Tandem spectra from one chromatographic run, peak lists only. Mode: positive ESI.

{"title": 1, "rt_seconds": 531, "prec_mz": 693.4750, "mz_array": [371.166, 693.475], "intensity_array": [1, 100]}

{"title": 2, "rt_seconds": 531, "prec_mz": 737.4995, "mz_array": [371.159, 737.499], "intensity_array": [5, 100]}

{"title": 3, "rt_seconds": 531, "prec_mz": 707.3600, "mz_array": [381.171, 587.416, 707.361], "intensity_array": [4, 3, 100]}

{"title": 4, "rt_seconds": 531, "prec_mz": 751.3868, "mz_array": [651.452, 751.388], "intensity_array": [3, 100]}

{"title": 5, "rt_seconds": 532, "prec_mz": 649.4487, "mz_array": [649.282, 649.449], "intensity_array": [1, 100]}

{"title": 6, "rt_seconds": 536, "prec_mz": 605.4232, "mz_array": [133.084, 605.423], "intensity_array": [2, 100]}

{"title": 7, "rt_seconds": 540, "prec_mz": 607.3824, "mz_array": [133.085, 605.422, 607.383], "intensity_array": [6, 56, 100]}

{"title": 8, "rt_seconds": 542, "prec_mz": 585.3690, "mz_array": [144.074, 177.110, 333.189, 377.213, 585.371], "intensity_array": [4, 6, 4, 5, 100]}

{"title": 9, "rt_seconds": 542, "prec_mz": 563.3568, "mz_array": [133.090, 144.078, 166.091, 177.111, 333.188, 561.393, 563.357], "intensity_array": [3, 5, 2, 4, 2, 36, 100]}

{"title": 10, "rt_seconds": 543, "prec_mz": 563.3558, "mz_array": [144.075, 177.110, 188.101, 333.188, 560.345, 561.395, 563.357], "intensity_array": [3, 2, 4, 4, 3, 27, 100]}

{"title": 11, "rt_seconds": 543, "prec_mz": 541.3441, "mz_array": [133.085, 144.079, 166.087, 177.110, 333.185, 377.206, 541.344], "intensity_array": [5, 2, 2, 5, 3, 2, 100]}

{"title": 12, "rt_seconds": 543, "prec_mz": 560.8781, "mz_array": [133.083, 166.091, 177.111], "intensity_array": [52, 55, 100]}

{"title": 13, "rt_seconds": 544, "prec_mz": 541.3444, "mz_array": [133.085, 144.074, 166.089, 177.111, 289.160, 329.212, 377.205, 538.339, 538.846, 541.345], "intensity_array": [7, 3, 2, 2, 2, 2, 2, 2, 2, 100]}

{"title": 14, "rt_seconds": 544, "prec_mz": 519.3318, "mz_array": [133.084, 177.110, 333.187, 474.178, 516.328, 516.814, 517.369, 519.330], "intensity_array": [5, 2, 3, 2, 2, 2, 20, 100]}

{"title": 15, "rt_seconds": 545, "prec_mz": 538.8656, "mz_array": [133.085, 144.075, 166.090, 177.112, 188.099, 289.160, 333.188, 377.216], "intensity_array": [91, 100, 77, 87, 61, 52, 57, 54]}

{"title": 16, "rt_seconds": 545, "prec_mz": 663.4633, "mz_array": [663.322, 663.464], "intensity_array": [4, 100]}

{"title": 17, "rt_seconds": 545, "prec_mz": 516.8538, "mz_array": [133.086, 144.075, 166.090, 177.113, 289.161, 333.184, 377.209], "intensity_array": [100, 84, 40, 63, 27, 55, 30]}

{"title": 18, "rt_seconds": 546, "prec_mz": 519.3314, "mz_array": [133.085, 166.089, 177.111, 188.100, 377.213, 474.186, 516.324, 516.825, 517.367, 519.330], "intensity_array": [3, 3, 4, 3, 3, 3, 2, 2, 13, 100]}

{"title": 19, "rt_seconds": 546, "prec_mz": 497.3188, "mz_array": [102.066, 133.085, 333.185, 377.214, 494.307, 494.819, 497.318], "intensity_array": [3, 7, 3, 2, 4, 4, 100]}

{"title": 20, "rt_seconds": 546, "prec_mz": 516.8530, "mz_array": [133.084, 144.075, 166.089, 177.112, 188.102, 221.141, 289.160, 333.184, 377.207], "intensity_array": [100, 51, 39, 43, 36, 52, 51, 59, 32]}

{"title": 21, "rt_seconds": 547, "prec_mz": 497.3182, "mz_array": [133.085, 144.078, 177.112, 188.101, 333.184, 377.206, 421.233, 494.810, 497.318], "intensity_array": [4, 2, 5, 3, 4, 3, 2, 4, 100]}

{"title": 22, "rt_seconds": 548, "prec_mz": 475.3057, "mz_array": [133.087, 144.076, 177.113, 333.187, 399.278, 433.184, 472.796, 473.343, 475.305], "intensity_array": [8, 4, 4, 6, 3, 3, 3, 21, 100]}

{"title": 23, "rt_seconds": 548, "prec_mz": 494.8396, "mz_array": [133.085, 166.094, 177.111, 289.163, 333.188, 377.217], "intensity_array": [100, 46, 34, 41, 43, 43]}

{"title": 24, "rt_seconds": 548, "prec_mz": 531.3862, "mz_array": [497.320, 531.385], "intensity_array": [2, 100]}

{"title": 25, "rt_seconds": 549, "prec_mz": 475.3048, "mz_array": [133.084, 144.076, 177.111, 289.160, 333.188, 437.240, 472.301, 472.795, 473.338, 475.305], "intensity_array": [6, 7, 3, 3, 3, 2, 3, 7, 8, 100]}

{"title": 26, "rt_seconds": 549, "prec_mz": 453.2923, "mz_array": [133.084, 144.077, 177.110, 289.162, 333.185, 450.285, 450.786, 453.291], "intensity_array": [10, 4, 4, 4, 4, 8, 6, 100]}

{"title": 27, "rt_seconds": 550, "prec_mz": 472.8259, "mz_array": [133.086, 144.075, 177.110], "intensity_array": [100, 98, 78]}

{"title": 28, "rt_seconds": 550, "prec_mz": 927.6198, "mz_array": [927.620], "intensity_array": [100]}

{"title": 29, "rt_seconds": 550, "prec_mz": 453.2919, "mz_array": [133.085, 177.110, 289.159, 333.187, 377.216, 450.285, 450.788, 453.290], "intensity_array": [6, 5, 3, 3, 4, 4, 7, 100]}

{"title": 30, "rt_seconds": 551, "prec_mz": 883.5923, "mz_array": [883.595], "intensity_array": [100]}

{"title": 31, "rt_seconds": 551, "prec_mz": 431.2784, "mz_array": [177.109, 311.294, 428.264, 429.272, 429.317, 431.278], "intensity_array": [6, 9, 6, 6, 13, 100]}

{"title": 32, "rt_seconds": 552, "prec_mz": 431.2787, "mz_array": [133.087, 428.268, 428.769, 429.318, 431.276], "intensity_array": [11, 7, 16, 12, 100]}

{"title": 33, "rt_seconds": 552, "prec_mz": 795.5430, "mz_array": [133.086, 795.544], "intensity_array": [1, 100]}

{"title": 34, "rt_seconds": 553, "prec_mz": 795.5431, "mz_array": [795.402, 795.543], "intensity_array": [1, 100]}

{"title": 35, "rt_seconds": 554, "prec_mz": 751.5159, "mz_array": [751.402, 751.517], "intensity_array": [1, 100]}

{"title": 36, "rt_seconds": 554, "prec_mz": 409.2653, "mz_array": [277.098, 406.755, 409.266], "intensity_array": [49, 70, 100]}

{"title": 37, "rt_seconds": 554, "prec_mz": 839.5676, "mz_array": [751.526, 839.568], "intensity_array": [3, 100]}

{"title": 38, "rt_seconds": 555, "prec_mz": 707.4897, "mz_array": [184.074, 707.490], "intensity_array": [1, 100]}

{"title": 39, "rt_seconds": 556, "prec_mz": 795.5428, "mz_array": [795.543], "intensity_array": [100]}

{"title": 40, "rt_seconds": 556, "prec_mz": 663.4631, "mz_array": [663.463], "intensity_array": [100]}

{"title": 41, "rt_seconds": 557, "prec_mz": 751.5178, "mz_array": [751.370, 751.518, 751.914], "intensity_array": [1, 100, 1]}

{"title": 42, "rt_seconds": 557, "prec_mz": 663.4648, "mz_array": [663.466], "intensity_array": [100]}

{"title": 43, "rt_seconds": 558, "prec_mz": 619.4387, "mz_array": [619.440], "intensity_array": [100]}

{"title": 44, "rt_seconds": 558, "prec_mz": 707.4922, "mz_array": [707.492], "intensity_array": [100]}

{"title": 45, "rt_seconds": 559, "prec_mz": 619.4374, "mz_array": [619.440], "intensity_array": [100]}

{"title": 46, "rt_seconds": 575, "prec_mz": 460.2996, "mz_array": [457.785, 460.301], "intensity_array": [13, 100]}

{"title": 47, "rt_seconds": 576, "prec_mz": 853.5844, "mz_array": [853.585], "intensity_array": [100]}

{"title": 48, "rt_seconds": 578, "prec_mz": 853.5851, "mz_array": [421.333, 853.587], "intensity_array": [3, 100]}

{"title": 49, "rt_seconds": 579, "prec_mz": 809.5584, "mz_array": [427.208, 809.560], "intensity_array": [4, 100]}

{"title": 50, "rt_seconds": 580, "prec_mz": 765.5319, "mz_array": [427.211, 765.532], "intensity_array": [1, 100]}

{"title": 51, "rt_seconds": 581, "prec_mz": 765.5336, "mz_array": [765.344, 765.534], "intensity_array": [1, 100]}

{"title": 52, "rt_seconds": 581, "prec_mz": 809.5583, "mz_array": [427.208, 809.559], "intensity_array": [4, 100]}

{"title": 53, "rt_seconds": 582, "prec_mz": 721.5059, "mz_array": [221.139, 721.507], "intensity_array": [1, 100]}

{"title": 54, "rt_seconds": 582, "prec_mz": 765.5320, "mz_array": [765.429, 765.532], "intensity_array": [2, 100]}

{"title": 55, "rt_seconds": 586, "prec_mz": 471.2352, "mz_array": [142.938, 144.934, 347.251, 351.291, 391.276, 392.284, 471.236], "intensity_array": [23, 1, 1, 1, 6, 2, 100]}

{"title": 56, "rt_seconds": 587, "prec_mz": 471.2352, "mz_array": [142.938, 160.952, 339.330, 347.256, 351.294, 367.289, 391.277, 471.236], "intensity_array": [18, 1, 1, 1, 2, 2, 5, 100]}

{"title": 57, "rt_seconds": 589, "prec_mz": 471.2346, "mz_array": [142.937, 471.235], "intensity_array": [34, 100]}

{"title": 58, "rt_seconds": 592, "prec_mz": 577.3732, "mz_array": [133.084, 144.078, 177.112, 333.189, 413.323, 575.418, 577.373], "intensity_array": [3, 5, 4, 3, 3, 5, 100]}

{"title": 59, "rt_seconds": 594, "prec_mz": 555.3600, "mz_array": [133.085, 144.079, 177.108, 188.105, 333.192, 421.241, 439.337, 555.359], "intensity_array": [5, 3, 4, 3, 3, 3, 5, 100]}

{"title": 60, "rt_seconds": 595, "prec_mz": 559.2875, "mz_array": [142.936, 239.084, 439.339, 440.341, 471.220, 479.327, 555.862, 556.362, 559.287], "intensity_array": [2, 1, 9, 3, 1, 4, 2, 2, 100]}

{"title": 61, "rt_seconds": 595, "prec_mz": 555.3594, "mz_array": [166.091, 177.111, 221.139, 439.335, 555.359], "intensity_array": [8, 12, 7, 22, 100]}

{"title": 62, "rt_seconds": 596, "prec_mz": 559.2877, "mz_array": [142.937, 439.336, 440.342, 479.330, 556.370, 559.288], "intensity_array": [4, 7, 5, 5, 2, 100]}

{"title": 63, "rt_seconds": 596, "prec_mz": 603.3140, "mz_array": [311.293, 483.364, 484.365, 523.355, 601.395, 603.313], "intensity_array": [1, 8, 4, 2, 2, 100]}

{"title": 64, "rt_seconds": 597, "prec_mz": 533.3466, "mz_array": [144.074, 177.110, 333.184, 457.347, 531.378, 533.346], "intensity_array": [4, 6, 4, 14, 5, 100]}

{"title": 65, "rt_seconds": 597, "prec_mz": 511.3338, "mz_array": [133.086, 144.076, 166.089, 177.112, 221.137, 333.190, 397.270, 398.266, 455.311, 511.333], "intensity_array": [6, 9, 3, 5, 4, 3, 11, 3, 3, 100]}

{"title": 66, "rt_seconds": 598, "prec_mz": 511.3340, "mz_array": [133.084, 221.138, 333.184, 377.212, 397.273, 419.226, 511.333], "intensity_array": [6, 3, 5, 3, 5, 2, 100]}

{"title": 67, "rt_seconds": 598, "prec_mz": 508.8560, "mz_array": [133.086, 144.076, 166.088, 177.110, 333.189, 378.211, 481.264], "intensity_array": [80, 100, 54, 56, 41, 52, 39]}

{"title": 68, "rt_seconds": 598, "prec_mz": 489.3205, "mz_array": [133.083, 144.079, 177.112, 489.319], "intensity_array": [6, 7, 6, 100]}

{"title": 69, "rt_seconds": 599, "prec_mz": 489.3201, "mz_array": [133.085, 144.074, 177.110, 333.188, 367.353, 377.209, 481.264, 489.321], "intensity_array": [7, 4, 5, 3, 3, 5, 4, 100]}

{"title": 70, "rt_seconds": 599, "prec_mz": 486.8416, "mz_array": [133.085, 144.075, 166.087, 177.111, 221.138, 333.186, 367.354, 375.193, 481.262, 485.337], "intensity_array": [91, 43, 35, 100, 36, 56, 51, 27, 59, 43]}

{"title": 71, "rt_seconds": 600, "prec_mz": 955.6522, "mz_array": [133.085, 955.655], "intensity_array": [4, 100]}

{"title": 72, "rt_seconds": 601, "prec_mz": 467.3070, "mz_array": [133.084, 177.110, 437.233, 467.307], "intensity_array": [5, 3, 4, 100]}

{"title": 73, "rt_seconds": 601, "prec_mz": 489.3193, "mz_array": [144.075, 177.110, 333.190, 489.320], "intensity_array": [8, 9, 7, 100]}

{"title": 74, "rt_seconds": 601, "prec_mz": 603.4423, "mz_array": [603.312, 603.444], "intensity_array": [19, 100]}

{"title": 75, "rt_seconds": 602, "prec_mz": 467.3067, "mz_array": [133.082, 177.111, 333.185, 421.246, 467.307], "intensity_array": [5, 6, 8, 5, 100]}

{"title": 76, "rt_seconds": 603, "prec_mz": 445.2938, "mz_array": [445.293], "intensity_array": [100]}

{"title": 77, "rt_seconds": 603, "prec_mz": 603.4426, "mz_array": [483.362, 603.442], "intensity_array": [3, 100]}

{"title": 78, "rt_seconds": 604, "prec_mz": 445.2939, "mz_array": [445.293], "intensity_array": [100]}

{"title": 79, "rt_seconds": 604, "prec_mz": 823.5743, "mz_array": [177.113, 823.575], "intensity_array": [1, 100]}

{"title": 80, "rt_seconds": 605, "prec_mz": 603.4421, "mz_array": [603.315, 603.444], "intensity_array": [13, 100]}

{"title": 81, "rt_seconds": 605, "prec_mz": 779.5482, "mz_array": [184.070, 779.551], "intensity_array": [3, 100]}

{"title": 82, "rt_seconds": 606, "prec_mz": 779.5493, "mz_array": [177.112, 184.073, 779.551], "intensity_array": [1, 1, 100]}

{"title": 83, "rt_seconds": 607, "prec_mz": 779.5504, "mz_array": [779.283, 779.420, 779.551], "intensity_array": [1, 9, 100]}

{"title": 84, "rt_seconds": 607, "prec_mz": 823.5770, "mz_array": [823.445, 823.577], "intensity_array": [11, 100]}

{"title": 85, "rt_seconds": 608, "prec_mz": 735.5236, "mz_array": [734.514, 735.396, 735.524, 735.692], "intensity_array": [1, 19, 100, 1]}

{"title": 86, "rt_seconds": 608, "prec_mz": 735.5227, "mz_array": [735.394, 735.524], "intensity_array": [8, 100]}

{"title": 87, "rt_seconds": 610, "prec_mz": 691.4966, "mz_array": [690.750, 691.368, 691.496], "intensity_array": [1, 3, 100]}

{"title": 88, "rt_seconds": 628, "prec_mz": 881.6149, "mz_array": [177.114, 881.617], "intensity_array": [3, 100]}

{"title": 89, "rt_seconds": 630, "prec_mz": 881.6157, "mz_array": [881.616], "intensity_array": [100]}

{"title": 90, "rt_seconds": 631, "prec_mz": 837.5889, "mz_array": [835.568, 837.589], "intensity_array": [2, 100]}

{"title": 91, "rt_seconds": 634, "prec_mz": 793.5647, "mz_array": [184.072, 791.538, 793.564], "intensity_array": [3, 3, 100]}

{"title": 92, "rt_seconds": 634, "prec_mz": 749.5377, "mz_array": [184.073, 749.537], "intensity_array": [2, 100]}

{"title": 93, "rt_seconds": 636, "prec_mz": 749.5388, "mz_array": [184.072, 747.520, 749.538], "intensity_array": [2, 1, 100]}

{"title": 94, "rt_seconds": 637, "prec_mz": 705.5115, "mz_array": [133.085, 184.070, 705.513], "intensity_array": [1, 2, 100]}

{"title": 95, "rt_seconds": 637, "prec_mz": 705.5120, "mz_array": [133.087, 184.071, 705.512], "intensity_array": [1, 1, 100]}

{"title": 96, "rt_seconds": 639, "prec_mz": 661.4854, "mz_array": [641.401, 661.485], "intensity_array": [1, 100]}

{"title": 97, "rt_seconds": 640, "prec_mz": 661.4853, "mz_array": [661.485], "intensity_array": [100]}

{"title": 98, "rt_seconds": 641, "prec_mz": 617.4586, "mz_array": [617.459], "intensity_array": [100]}

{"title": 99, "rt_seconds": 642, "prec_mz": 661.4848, "mz_array": [659.452, 661.484], "intensity_array": [4, 100]}

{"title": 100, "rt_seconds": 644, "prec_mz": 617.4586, "mz_array": [161.100, 617.459], "intensity_array": [2, 100]}

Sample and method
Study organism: Homo sapiens
Acquired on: maXis
Sample: health: no asthma; material: child mattress dust
Dataset: Mattress Dust
